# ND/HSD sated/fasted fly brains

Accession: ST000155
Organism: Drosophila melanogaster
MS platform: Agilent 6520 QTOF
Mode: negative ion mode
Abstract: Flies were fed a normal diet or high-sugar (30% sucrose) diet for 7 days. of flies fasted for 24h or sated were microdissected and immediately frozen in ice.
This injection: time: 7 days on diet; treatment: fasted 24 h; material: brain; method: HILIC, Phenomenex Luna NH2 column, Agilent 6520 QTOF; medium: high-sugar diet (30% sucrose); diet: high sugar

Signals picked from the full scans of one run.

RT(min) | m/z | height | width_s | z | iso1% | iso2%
23.18 | 794.002 | 6.5e2 | 7 | - | - | -
23.19 | 516.797 | 8.3e2 | 9 | - | - | -
23.19 | 544.842 | 6.7e2 | 28 | - | - | -
23.21 | 171.139 | 8.0e2 | 31 | - | - | -
23.22 | 613.782 | 7.1e2 | 12 | - | - | -
23.24 | 254.905 | 1.2e3 | 15 | - | - | -
23.24 | 392.857 | 6.7e2 | 10 | - | - | -
23.27 | 537.809 | 7.4e2 | 13 | - | - | -
23.29 | 138.938 | 1.3e3 | 24 | - | - | -
23.31 | 339.894 | 8.6e2 | 26 | - | - | -
23.31 | 295.887 | 6.6e2 | 8 | - | - | -
23.32 | 196.909 | 1.3e3 | 5 | - | - | -
23.32 | 255.233 | 8.9e2 | 18 | - | - | -
23.32 | 435.083 | 7.4e2 | 12 | - | - | -
23.34 | 390.868 | 1.1e3 | 21 | - | - | -
23.34 | 233.044 | 8.1e2 | 15 | - | - | -
23.34 | 761.765 | 8.0e2 | 29 | - | - | -
23.34 | 143.107 | 7.6e2 | 27 | - | - | -
23.36 | 682.787 | 1.4e3 | 14 | - | - | -
23.36 | 356.847 | 6.7e2 | 11 | - | - | -
23.36 | 134.045 | 6.5e2 | 13 | - | - | -
23.39 | 276.932 | 9.0e2 | 20 | - | - | -
23.39 | 597.823 | 6.8e2 | 26 | - | - | -
23.42 | 157.123 | 1.2e3 | 21 | - | - | -
23.42 | 260.513 | 9.4e2 | 10 | - | - | -
23.42 | 285.045 | 7.2e2 | 17 | - | - | -
23.42 | 551.815 | 7.1e2 | 21 | - | - | -
23.42 | 254.953 | 6.7e2 | 6 | - | - | -
23.42 | 431.836 | 6.4e2 | 10 | - | - | -
23.44 | 313.898 | 7.6e2 | 23 | - | - | -
23.44 | 271.880 | 7.4e2 | 54 | - | - | -
23.46 | 198.953 | 9.2e2 | 110 | - | - | -
23.46 | 432.828 | 7.7e2 | 11 | - | - | -
23.47 | 372.972 | 8.3e2 | 9 | - | - | -
23.49 | 176.978 | 7.4e2 | 10 | - | - | -
23.51 | 134.973 | 8.2e2 | 36 | - | - | -
23.52 | 214.914 | 2.1e3 | 100 | - | - | -
23.52 | 288.910 | 1.7e3 | 72 | - | - | -
23.52 | 260.919 | 1.4e3 | 20 | - | - | -
23.52 | 176.983 | 9.4e2 | 11 | - | - | -
